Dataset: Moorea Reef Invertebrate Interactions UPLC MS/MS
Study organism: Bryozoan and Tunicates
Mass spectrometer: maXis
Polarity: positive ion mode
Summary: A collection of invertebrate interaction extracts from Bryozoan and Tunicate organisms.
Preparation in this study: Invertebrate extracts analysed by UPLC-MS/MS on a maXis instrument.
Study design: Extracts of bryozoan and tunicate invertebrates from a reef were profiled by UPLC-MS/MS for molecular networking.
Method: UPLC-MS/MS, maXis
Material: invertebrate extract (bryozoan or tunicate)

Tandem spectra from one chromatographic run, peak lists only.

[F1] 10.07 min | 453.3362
strong (>30%): 70.0846 106.0291 187.0354 193.0865 205.0767 249.1559 397.9653 451.2731
medium (5-30%): 450.2723 451.3069

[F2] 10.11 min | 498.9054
strong (>30%): 158.9637 226.9498
medium (5-30%): 90.9785 123.0486 253.0927 312.3314 452.3260 467.3456 496.3383 496.5821

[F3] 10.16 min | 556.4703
strong (>30%): 186.0924 216.9209 252.1190 256.2623 270.2755 301.1774 470.2238 554.3726 554.5499 556.4748

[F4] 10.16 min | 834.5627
strong (>30%): 184.0725 430.9131 832.5938 834.5648
medium (5-30%): 226.9523 294.9367 295.1245 362.9279 396.3601 831.5806

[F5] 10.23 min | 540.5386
strong (>30%): 256.2598 284.2920 311.2917 540.5339
medium (5-30%): 185.1628 274.2721 283.2632 285.3002 312.2942 510.3537

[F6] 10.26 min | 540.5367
strong (>30%): 256.2610 283.2619 284.2948 311.2928 540.5358
medium (5-30%): 143.0870 195.1150 257.2639 270.1867 300.3015

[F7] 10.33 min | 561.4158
strong (>30%): 186.0467 288.9206 319.1814 393.2310 417.2560 490.3947 558.4854 559.4168 559.4963 561.4092

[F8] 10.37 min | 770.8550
strong (>30%): 226.9502 430.9111
medium (5-30%): 362.9255 422.2800 477.3174 627.5295 629.5494 709.5167 716.4332 768.5826

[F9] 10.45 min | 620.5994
strong (>30%): 311.2975 336.3282 620.5936
medium (5-30%): 123.0419 166.0531 226.9486 302.2172 466.3542 531.3239 618.5355

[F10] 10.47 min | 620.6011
strong (>30%): 620.5978
medium (5-30%): 233.1646 239.0199 311.2907 332.9024 336.3248 353.7220 517.6270 601.4648 617.5609

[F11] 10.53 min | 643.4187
strong (>30%): 575.4276
medium (5-30%): 107.0885 216.9208 226.9632 329.1823 464.3074 576.4268 577.4264 640.4911 641.5079

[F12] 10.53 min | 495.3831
strong (>30%): 158.9621 226.9495
medium (5-30%): 125.0154 140.1495 251.1344 307.0807 309.1196 363.1773 492.2948 495.3862

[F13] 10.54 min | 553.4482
strong (>30%): 177.1694 181.0470 452.3678 551.6172
medium (5-30%): 49.0557 137.0613 199.0595 264.2657 454.3837 511.3606

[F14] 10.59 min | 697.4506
strong (>30%): 119.0877 135.1162 159.9693 164.0094 192.0739 226.9479 366.2359 388.1946 693.5411 694.5429

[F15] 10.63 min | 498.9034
strong (>30%): 226.9499
medium (5-30%): 150.0919 158.9614 173.0954 182.0263 227.9486 228.9626 294.9355 295.1881 496.8216

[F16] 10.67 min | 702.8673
strong (>30%): 226.9504 362.9266
medium (5-30%): 158.9614 430.9097 645.3688 646.3720 670.3907 699.5804 700.5865 700.6390

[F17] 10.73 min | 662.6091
strong (>30%): 184.0695 226.9511 310.2435 317.1161 322.2299 474.4386 561.3823 660.4221 660.5528 662.6064

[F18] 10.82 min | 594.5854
strong (>30%): 284.2599 338.3441 339.3489 594.5811
medium (5-30%): 133.1106 201.0071 312.3197 380.2255 569.6596 592.5255

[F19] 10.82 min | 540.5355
strong (>30%): 226.2469 249.1122 283.2605 311.2902 343.2559 438.4037 466.7671 482.1728 540.5278
medium (5-30%): 201.1256

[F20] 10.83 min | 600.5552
strong (>30%): 218.9089 252.2613 315.3124 329.2333 362.9269 364.2285 535.4352 542.4402 552.3509 564.5206

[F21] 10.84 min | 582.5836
strong (>30%): 119.0844 150.1357 159.1204 209.1357 226.9523 283.2610 311.2915 312.3223 565.5846 582.5823

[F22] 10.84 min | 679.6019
strong (>30%): 115.0869 211.1540 217.0472 223.0895 377.2954 379.3289 397.3418 677.4569 677.6012 679.5923

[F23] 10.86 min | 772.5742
strong (>30%): 226.9509 362.9231 430.9171 772.5690
medium (5-30%): 158.9616 184.0722 194.1384 335.2264 391.2821 611.5414

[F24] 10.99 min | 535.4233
strong (>30%): 127.0855 247.1976 249.1433 256.2699 279.1721 374.2990 387.1913 431.8935 532.4180 533.3660

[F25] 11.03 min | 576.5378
strong (>30%): 257.2264 274.2515 284.2946 292.2607 293.2686
medium (5-30%): 161.1311 179.1760 231.2055 258.2336 380.3496

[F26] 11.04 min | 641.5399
strong (>30%): 638.4328 641.5357
medium (5-30%): 226.9475 279.1761 341.3648 390.3019 425.3882 638.6068 639.4335 639.6111

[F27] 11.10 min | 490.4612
strong (>30%): 287.1341 431.2677 487.4292 488.4410 490.4547
medium (5-30%): 218.9144 237.0983 249.1087 279.1521 427.3379

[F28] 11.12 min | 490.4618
strong (>30%): 158.9615 490.4586
medium (5-30%): 123.0355 226.9471 323.2128 350.1818 433.3672 449.2202 475.2150 488.3774

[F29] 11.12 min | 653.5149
strong (>30%): 653.5103
medium (5-30%): 95.0876 118.9749 222.9325 226.9552 397.3038 519.0437 586.5398 650.5272 651.4982

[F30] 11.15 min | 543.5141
strong (>30%): 256.2602 312.2931 540.5330 541.5061 543.5062
medium (5-30%): 132.9823 233.1529 280.3170 403.3166 527.4213

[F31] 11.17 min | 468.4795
strong (>30%): 173.7948 184.2091 202.0916 212.2314 230.2481 231.2483
medium (5-30%): 172.1181 220.1026 260.0541 283.2651

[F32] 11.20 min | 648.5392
strong (>30%): 162.1376 226.9516 244.9204 645.4931
medium (5-30%): 243.9407 255.2492 290.9456 644.9656 645.5415 645.5769

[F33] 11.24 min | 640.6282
strong (>30%): 640.6238
medium (5-30%): 283.2612 311.2956 356.3519 578.5781
weak (<5%): 178.1530 314.2110 339.2285 579.5999 638.6052

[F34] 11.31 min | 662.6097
strong (>30%): 662.6022
medium (5-30%): 200.9560 339.2137 356.3476 357.3500 382.3803 423.2032 605.1775 659.5939 660.5823

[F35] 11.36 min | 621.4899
strong (>30%): 216.9227 226.9500 272.9793 311.2964 312.3284 317.1054 618.5873 619.4053 619.5262 621.4843

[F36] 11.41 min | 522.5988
strong (>30%): 158.9646 163.0759 169.0528 237.1974 324.1897 379.1794 389.1003 406.2418 519.8252 522.5951

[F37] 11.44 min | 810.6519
strong (>30%): 184.0729 226.9588 257.2242 275.2356 292.2662 398.3583 452.4102 612.5657 630.5833 792.6423

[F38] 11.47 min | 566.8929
strong (>30%): 226.9508
medium (5-30%): 158.9637 199.1557 264.2885 283.2676 284.2931 312.2936 312.3216 564.4227 564.4702

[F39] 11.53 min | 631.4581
strong (>30%): 226.9511 563.4669
medium (5-30%): 90.9804 131.0806 294.9313 362.9271 564.4683 564.9359 629.4011 629.5470

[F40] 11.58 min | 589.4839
strong (>30%): 223.1520 253.1560 267.2165 285.2904 289.1770 479.2595 516.8721 586.4919 587.3882 589.4810

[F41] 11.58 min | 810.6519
strong (>30%): 150.1333 153.0521 158.9657 184.0723 267.1612 542.3611 600.5218 789.6469 808.6547 810.6557

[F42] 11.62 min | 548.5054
strong (>30%): 548.5038
medium (5-30%): 95.0835 226.9470 227.0818 269.2063 277.1348 296.3366 305.1735 331.1481 401.2012

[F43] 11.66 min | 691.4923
strong (>30%): 311.2567 623.4970 624.5020
medium (5-30%): 109.0993 226.9530 325.2698 539.5101 553.4867 621.5699 625.5120

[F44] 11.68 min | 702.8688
strong (>30%): 226.9511 362.9228
medium (5-30%): 158.9620 227.9519 238.1258 294.9338 397.4295 430.9093 563.5067 699.6495

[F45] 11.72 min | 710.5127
strong (>30%): 77.8971 164.0077 317.2617 337.2770 547.5017 705.9843 706.6367 706.8036 707.6297 710.5051

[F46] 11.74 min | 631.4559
strong (>30%): 226.9518
medium (5-30%): 158.9632 226.9898 362.9246 563.4634 564.4540 564.4693 564.4801 564.9609 629.6063

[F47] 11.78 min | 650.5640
strong (>30%): 107.9674 135.0523 226.9525 237.1455 243.9393 279.1629 303.3185 393.2901 610.3525 650.5631

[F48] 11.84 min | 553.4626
strong (>30%): 194.0830 216.9212 226.9511 231.0559 268.2972 270.1934 297.1356 298.3471 311.0815 551.3549

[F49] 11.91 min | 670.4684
strong (>30%): 158.9673 226.9500 309.2422 430.9105 639.9033 666.5934 667.4650 667.6382 668.6163 668.6585

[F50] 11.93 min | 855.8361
strong (>30%): 226.9540 430.9143 852.7086
medium (5-30%): 235.1368 243.9497 362.9260 447.8939 655.0146 715.5804 787.6019

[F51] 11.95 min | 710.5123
strong (>30%): 107.0824 137.1333 164.0036 164.0244 226.9503 327.1719 374.9381 472.3697 667.4774 673.9281

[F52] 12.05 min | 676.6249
strong (>30%): 200.9622 304.2717 315.0831 325.2255 336.9253 362.9318 398.3629 490.8992 674.6157 676.6201

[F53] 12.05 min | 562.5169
strong (>30%): 226.9514 562.5149
medium (5-30%): 143.0919 158.9623 216.9242 301.1986 362.9773 526.7410 527.3117 534.6677

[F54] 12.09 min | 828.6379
strong (>30%): 149.1341 158.9644 184.0756 226.9505 488.8773 766.4692 767.4594 825.6600 826.6625 828.6310

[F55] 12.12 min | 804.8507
strong (>30%): 158.9767 184.0736 226.9495 427.2226 430.9080 498.8968 640.6197 642.6158 678.7379 733.5001

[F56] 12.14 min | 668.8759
strong (>30%): 223.0959 226.9523 364.9467 369.0733 430.9029 603.4940 665.5988 666.6343
medium (5-30%): 283.2954 312.3037

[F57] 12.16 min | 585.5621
strong (>30%): 226.9512 585.5701
medium (5-30%): 149.1361 253.0430 284.2958 311.2924 519.4956 583.5307 583.6555 583.7372

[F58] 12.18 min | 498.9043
strong (>30%): 158.9641 226.9513 230.2467
medium (5-30%): 90.9738 159.9655 212.2381 231.2509 232.2546 258.2793 369.1493

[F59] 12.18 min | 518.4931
strong (>30%): 158.9594 518.4922
medium (5-30%): 107.9698 205.1538 228.9714 243.9407 471.2943 515.3766 516.4156 516.4473

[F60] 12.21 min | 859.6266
strong (>30%): 226.9518 859.6223
medium (5-30%): 158.9673 214.9592 313.2732 346.0092 362.9167 430.9047 500.3701 824.5344

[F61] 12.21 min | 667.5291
strong (>30%): 667.5257
medium (5-30%): 158.9815 226.9503 313.1395 362.9246 363.2334 664.3949 664.5399 665.4404 665.5803

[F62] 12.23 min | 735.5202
strong (>30%): 226.9515 667.5294 668.5309 733.5331
medium (5-30%): 305.2461 362.9222 430.9159 664.5847 732.4893 732.6467

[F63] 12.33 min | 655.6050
strong (>30%): 147.1241 209.1069 226.9494 270.9818 315.2524 356.3008 469.8663 652.5361 653.5463 655.5971

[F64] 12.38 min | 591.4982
strong (>30%): 139.0777 211.1475 253.1459 311.2929 312.3233 425.0706 524.6367 591.4917
medium (5-30%): 226.1295 589.4352

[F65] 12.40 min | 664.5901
strong (>30%): 158.9594 226.9487 362.9338 593.4948 661.5564 662.5519 662.6147
medium (5-30%): 255.9769 283.2586 301.2115

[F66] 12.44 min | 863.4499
strong (>30%): 226.9508
medium (5-30%): 158.9652 159.9688 201.1370 227.9582 294.9393 295.1540 329.2155 430.9111
weak (<5%): 239.1435

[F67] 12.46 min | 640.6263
strong (>30%): 640.6273
medium (5-30%): 140.1407 249.1819 254.2370 311.2971 312.3210 371.1537 615.7407 637.4573 638.5154

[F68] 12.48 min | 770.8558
strong (>30%): 226.9490 294.9385 362.9232 430.9150
medium (5-30%): 184.0770 223.0807 227.9525 429.1451 634.5829 731.5099

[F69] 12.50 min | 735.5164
strong (>30%): 158.9601 167.9759 221.9888 226.9511 362.9302 667.5179 669.5280
medium (5-30%): 124.9377 430.9244 668.5293

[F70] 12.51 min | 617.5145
strong (>30%): 158.9689 273.1723 314.3336 329.2356 338.3344 343.2177 583.3392 615.5095 615.5813 617.5106

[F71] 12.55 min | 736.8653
strong (>30%): 158.9624 226.9534 243.9401 253.0679 362.9262 430.9157 667.5191 670.5688 671.5798 702.8623

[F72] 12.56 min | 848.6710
strong (>30%): 117.1124 119.1055 131.1051 173.1568 175.1781 253.2399 362.9943 384.3618 500.4476 846.7864

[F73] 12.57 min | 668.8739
strong (>30%): 189.0170 226.9899 395.2478 566.9834 666.7520
medium (5-30%): 242.9762 362.9792 430.9832 635.5256 661.0655

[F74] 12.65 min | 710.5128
strong (>30%): 125.1313 129.0552 158.9646 164.0062 226.9521 385.2766 443.8513 667.4722 668.4630 708.5441

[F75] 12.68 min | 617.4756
strong (>30%): 549.4792
medium (5-30%): 208.1673 242.9196 258.9003 338.3454 369.2026 413.2627 570.9749 584.3887 615.5759

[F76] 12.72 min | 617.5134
strong (>30%): 549.4836 551.4907 614.8817 617.5110
medium (5-30%): 135.0107 273.1770 285.2775 286.0372 312.3742 615.5947

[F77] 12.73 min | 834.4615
strong (>30%): 226.9512 362.9236 430.9175 498.8970
medium (5-30%): 294.9395 670.6405 766.4675 767.4781 768.4836 774.7073

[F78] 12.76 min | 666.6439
strong (>30%): 226.9495 245.1170 284.2721 311.2962 362.9303 430.9087 498.9042 601.5232 664.4286 666.6423

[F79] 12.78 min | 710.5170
strong (>30%): 152.0233 184.0717 226.9499 339.3067 365.2512 376.7477 547.5164 639.5212 667.4673 710.5115

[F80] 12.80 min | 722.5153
strong (>30%): 267.2108 359.2562 360.2610 364.2619 581.4940 591.4973 685.4390 686.4370 719.5640
medium (5-30%): 279.2330

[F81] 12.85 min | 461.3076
strong (>30%): 157.1217 158.9670 189.0098 189.0426 226.9479 373.3419 382.9647 403.2764 459.3342 461.3112

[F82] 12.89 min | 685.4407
strong (>30%): 685.4310
medium (5-30%): 109.0986 112.0538 219.2092 226.9509 311.2886 325.2720 547.5048 681.5488 683.5950

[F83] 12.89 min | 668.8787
strong (>30%): 226.9507 430.9165 566.8951 601.5153 666.6359
medium (5-30%): 135.0522 266.7520 311.2956 498.8878 600.5616

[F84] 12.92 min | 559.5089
strong (>30%): 116.0750 158.9614 216.9232 226.9472 289.9221 311.3030 420.2026 450.2481 556.7087 559.5074

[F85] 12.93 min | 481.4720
strong (>30%): 240.2299 242.2477
medium (5-30%): 88.0749 109.1090 184.1819 241.2380 268.2599 421.3444 478.3502 481.4655

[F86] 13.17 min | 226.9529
strong (>30%): 58.5861 90.9773 109.0798 225.1321
medium (5-30%): 213.4199 213.4839

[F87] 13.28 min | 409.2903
strong (>30%): 125.0022 184.0695 341.1806 343.1895 357.1422 367.1949 368.2006
medium (5-30%): 175.9434 257.1336 405.7925

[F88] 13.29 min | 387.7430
strong (>30%): 214.9142 341.1764
medium (5-30%): 232.9279 250.9340 280.3000 281.3090 342.1790 359.1794 365.2581 385.7914

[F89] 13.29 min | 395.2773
strong (>30%): 214.9164 266.2827 270.1584 311.3232 319.1960 344.1945 351.2820 367.1904 373.2300 386.2665

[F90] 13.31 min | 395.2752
strong (>30%): 184.0736 267.1699 325.2035 335.1809 339.2228 341.1766 343.1940 367.1876 378.2577 386.2737

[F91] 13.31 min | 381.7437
strong (>30%): 292.2291 331.2177 341.1740 342.1848 364.8702
medium (5-30%): 147.1167 261.1294 294.7027 308.1834 377.1020

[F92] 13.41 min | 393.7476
strong (>30%): 186.0574 203.1731 261.1521 285.1710 297.8561 325.2089 328.8907 372.8964 386.2649 386.7772
